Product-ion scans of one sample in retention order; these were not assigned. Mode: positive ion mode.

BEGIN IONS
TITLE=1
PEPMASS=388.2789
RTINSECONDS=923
99.118 17
113.136 14
123.116 28
149.086 22
169.195 39
186.220 71
202.107 30
203.065 28
213.061 26
266.997 49
285.191 24
316.184 24
317.227 16
324.214 16
335.236 55
355.064 67
355.085 100
370.183 17
370.256 43
371.079 32
371.107 13
385.271 30
END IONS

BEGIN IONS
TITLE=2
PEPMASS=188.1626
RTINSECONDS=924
58.075 1
62.062 15
129.948 1
141.951 3
141.960 19
141.990 3
142.119 5
142.963 4
142.984 6
156.121 6
160.098 6
170.167 2
171.140 35
171.202 8
188.164 100
END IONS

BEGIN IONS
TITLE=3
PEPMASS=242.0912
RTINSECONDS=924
161.132 8
171.114 2
179.142 10
182.058 2
189.129 4
197.071 2
197.153 2
199.088 2
207.139 8
224.167 5
225.149 100
242.092 29
END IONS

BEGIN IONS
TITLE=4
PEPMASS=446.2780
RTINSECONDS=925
73.051 1
136.063 16
147.068 2
148.063 1
148.074 1
202.108 1
284.183 2
312.114 1
325.991 2
326.023 1
335.236 1
341.023 6
341.037 2
342.021 19
360.024 1
384.734 1
428.240 3
428.299 1
430.086 3
430.104 1
446.277 100
END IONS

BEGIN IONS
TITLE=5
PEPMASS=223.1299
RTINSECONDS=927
139.038 14
149.017 2
149.022 5
149.031 5
161.131 3
177.055 11
191.010 7
205.125 2
205.157 9
207.034 100
209.016 6
END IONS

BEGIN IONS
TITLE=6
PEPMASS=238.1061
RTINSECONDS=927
94.066 14
117.054 3
145.968 4
146.005 9
146.975 8
148.014 5
164.071 25
176.983 2
183.081 2
192.013 6
192.060 2
192.101 4
192.109 3
194.208 2
197.083 2
210.176 2
218.151 3
220.076 1
220.139 1
220.163 3
220.178 4
238.109 100
END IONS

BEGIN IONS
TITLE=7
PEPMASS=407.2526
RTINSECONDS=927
123.118 22
143.095 21
145.050 16
193.143 42
202.106 27
202.119 26
203.100 21
239.086 17
260.114 40
284.189 20
302.196 17
303.195 16
335.251 26
339.098 20
345.241 19
353.254 100
357.201 30
357.217 23
361.054 28
371.262 89
384.735 22
389.268 33
END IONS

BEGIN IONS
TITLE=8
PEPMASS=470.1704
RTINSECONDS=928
149.099 9
165.090 5
195.086 2
212.114 6
213.058 15
215.129 24
216.111 3
223.087 7
240.111 100
259.150 4
303.185 3
320.078 6
347.196 4
347.215 3
424.215 2
435.253 5
435.275 7
452.266 2
452.338 2
453.284 4
END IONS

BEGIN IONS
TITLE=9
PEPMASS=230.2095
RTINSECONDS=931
74.062 21
118.942 12
141.958 4
142.941 9
143.004 9
144.993 5
146.977 16
149.102 6
149.136 5
160.954 25
170.192 17
184.135 18
186.192 8
188.108 6
188.987 73
194.151 15
195.099 7
212.166 53
212.207 26
213.111 28
213.151 4
230.213 100
END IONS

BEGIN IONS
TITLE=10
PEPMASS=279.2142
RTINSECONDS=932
145.121 3
149.024 100
202.106 2
205.086 11
279.213 11
END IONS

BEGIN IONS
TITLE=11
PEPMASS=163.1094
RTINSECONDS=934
105.073 28
121.069 57
123.075 53
135.087 100
135.120 16
END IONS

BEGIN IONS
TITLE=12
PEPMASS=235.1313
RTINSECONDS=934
123.045 12
133.063 8
139.114 9
158.976 9
161.136 11
171.087 8
171.116 31
175.113 11
175.143 12
177.108 14
179.107 21
188.988 11
189.082 11
189.125 15
189.987 13
191.180 15
193.915 8
217.092 15
217.121 51
217.153 16
217.193 100
218.108 11
END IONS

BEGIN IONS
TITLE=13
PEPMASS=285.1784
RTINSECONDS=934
131.051 4
137.130 4
138.100 4
155.118 12
159.132 2
174.148 8
183.113 100
184.139 2
202.105 2
211.107 30
239.122 5
244.020 5
267.143 5
267.173 5
END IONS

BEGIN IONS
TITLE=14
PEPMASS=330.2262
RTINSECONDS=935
74.059 4
123.116 8
145.045 4
156.136 5
156.146 8
165.901 5
182.118 6
188.157 4
198.148 8
202.108 5
211.109 5
240.167 6
242.022 4
272.268 4
276.210 5
284.189 7
294.206 4
295.232 11
312.186 6
312.219 5
312.255 27
330.228 100
END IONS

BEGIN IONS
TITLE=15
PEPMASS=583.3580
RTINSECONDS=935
123.117 2
168.140 1
176.083 1
202.103 1
216.121 21
286.153 1
286.170 1
329.213 1
369.237 20
369.262 5
451.317 2
451.338 1
565.358 1
583.363 100
END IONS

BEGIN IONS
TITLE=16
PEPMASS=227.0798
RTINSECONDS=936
86.095 2
97.062 1
135.120 3
139.107 1
149.130 3
151.113 2
153.092 4
153.126 4
154.149 1
163.116 4
177.125 4
181.075 1
181.115 1
182.146 1
191.139 4
191.183 1
195.148 2
209.115 8
209.155 11
209.190 2
211.028 1
227.082 100
END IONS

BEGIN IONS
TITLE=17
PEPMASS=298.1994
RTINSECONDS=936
109.098 4
123.119 4
124.114 3
167.145 36
195.141 5
202.107 5
239.173 2
252.158 2
266.024 5
280.163 2
280.196 7
281.048 7
281.107 2
282.054 100
298.203 81
END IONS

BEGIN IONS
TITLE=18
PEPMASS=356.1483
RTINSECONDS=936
111.048 37
123.117 13
143.094 15
171.124 17
172.130 11
202.111 33
236.109 64
243.154 10
260.111 21
268.009 18
268.133 14
278.116 16
284.194 14
284.692 11
285.195 14
320.254 58
324.209 18
338.142 100
338.240 16
338.260 18
338.276 19
356.151 17
END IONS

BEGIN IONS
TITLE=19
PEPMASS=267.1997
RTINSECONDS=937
151.031 15
167.104 5
179.034 22
181.061 99
183.091 50
221.125 18
221.136 12
221.154 36
225.104 52
225.121 12
231.125 19
249.128 61
249.146 100
249.173 45
END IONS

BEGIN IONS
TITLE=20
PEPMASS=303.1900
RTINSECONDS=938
123.118 37
143.096 32
184.135 28
185.134 15
187.082 13
188.168 13
189.150 12
202.108 100
203.108 15
215.200 13
216.127 15
227.134 13
228.125 15
229.128 13
243.156 14
245.151 20
257.229 24
257.257 20
267.201 23
285.110 15
285.181 21
285.220 61
END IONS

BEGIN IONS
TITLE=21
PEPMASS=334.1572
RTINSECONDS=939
123.117 13
130.066 100
132.081 9
135.080 6
143.095 7
145.049 7
184.135 5
202.106 26
227.141 7
228.127 6
243.149 6
250.155 5
281.207 5
298.190 7
298.220 10
298.239 6
316.156 16
316.206 18
316.229 7
316.249 12
317.217 10
334.158 87
END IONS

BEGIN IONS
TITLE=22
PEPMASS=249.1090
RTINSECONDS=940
75.027 12
91.053 3
117.068 4
129.069 6
137.059 3
155.086 2
157.035 2
157.102 18
179.053 4
181.073 4
203.126 2
207.084 100
231.122 28
231.159 4
END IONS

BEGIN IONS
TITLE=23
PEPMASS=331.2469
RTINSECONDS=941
111.082 10
113.059 10
123.119 13
135.120 14
145.051 10
169.126 9
173.141 8
185.119 16
202.109 11
253.083 9
259.199 8
259.211 11
277.219 100
285.083 12
285.122 21
285.172 12
285.189 12
295.228 57
296.217 15
313.096 9
313.233 10
313.266 26
END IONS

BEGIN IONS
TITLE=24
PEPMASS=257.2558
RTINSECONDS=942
71.088 9
97.101 5
134.994 4
143.082 15
145.125 18
147.083 8
155.111 4
161.136 21
175.152 5
183.119 11
183.144 4
185.129 7
203.144 22
211.112 13
211.146 76
211.172 5
212.202 100
215.075 5
221.154 32
239.115 14
239.162 23
239.178 27
END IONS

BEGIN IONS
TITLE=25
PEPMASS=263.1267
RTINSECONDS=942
95.050 3
121.031 6
139.040 13
157.076 3
163.075 13
171.086 4
171.112 5
175.112 3
187.110 4
199.110 9
201.103 3
205.049 4
205.075 5
217.077 4
217.128 12
218.120 3
227.105 17
245.050 3
245.094 5
245.114 29
245.144 4
263.126 100
END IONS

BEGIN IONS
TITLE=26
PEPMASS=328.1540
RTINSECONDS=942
121.061 2
121.068 3
145.036 6
152.104 3
177.055 33
202.106 1
208.095 2
214.147 2
219.179 5
234.117 2
292.141 3
292.194 5
310.138 4
310.245 2
328.157 100
END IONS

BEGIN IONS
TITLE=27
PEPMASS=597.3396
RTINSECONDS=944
84.079 1
123.116 2
159.071 1
182.110 1
182.121 7
182.155 1
202.109 2
216.123 16
245.148 1
343.195 1
383.217 25
465.309 1
597.345 100
END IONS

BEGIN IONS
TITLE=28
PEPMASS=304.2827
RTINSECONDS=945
123.118 32
143.095 32
145.049 28
184.134 51
193.141 10
202.108 100
202.130 11
203.115 30
216.122 13
219.177 20
227.143 10
245.154 20
256.837 14
257.164 12
284.190 15
285.187 18
286.087 44
286.142 67
286.194 13
286.238 18
286.274 32
302.196 14
END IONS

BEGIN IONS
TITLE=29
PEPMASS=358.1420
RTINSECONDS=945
121.107 3
123.115 1
128.081 7
136.067 2
140.143 2
149.097 12
158.154 14
165.089 5
177.059 3
188.162 6
202.108 4
210.155 1
213.059 20
228.121 2
241.074 1
245.141 1
295.231 1
340.137 12
340.188 3
340.238 3
340.295 2
358.147 100
END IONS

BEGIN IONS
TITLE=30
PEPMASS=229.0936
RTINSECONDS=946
83.086 10
89.063 9
109.103 9
123.056 8
137.962 10
141.092 9
141.961 39
151.055 33
151.116 9
157.111 9
159.968 24
182.961 25
182.977 20
183.045 42
183.087 45
183.102 18
187.992 27
201.069 11
211.079 28
211.101 14
211.137 100
211.173 8
END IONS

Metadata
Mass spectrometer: TripleTOF 5600
Study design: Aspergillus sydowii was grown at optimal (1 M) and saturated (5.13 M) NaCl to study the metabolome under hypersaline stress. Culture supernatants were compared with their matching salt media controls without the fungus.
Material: culture medium
Run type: medium control
Method: TripleTOF 5600+ positive, Phenyl-Hexyl nanoLC
Treatment: 1 M NaCl (optimal)
Dataset: Untargeted Metabolomics of cell-free extracts from Aspergillus sydowii grown under low- and high-salt conditions
Tags: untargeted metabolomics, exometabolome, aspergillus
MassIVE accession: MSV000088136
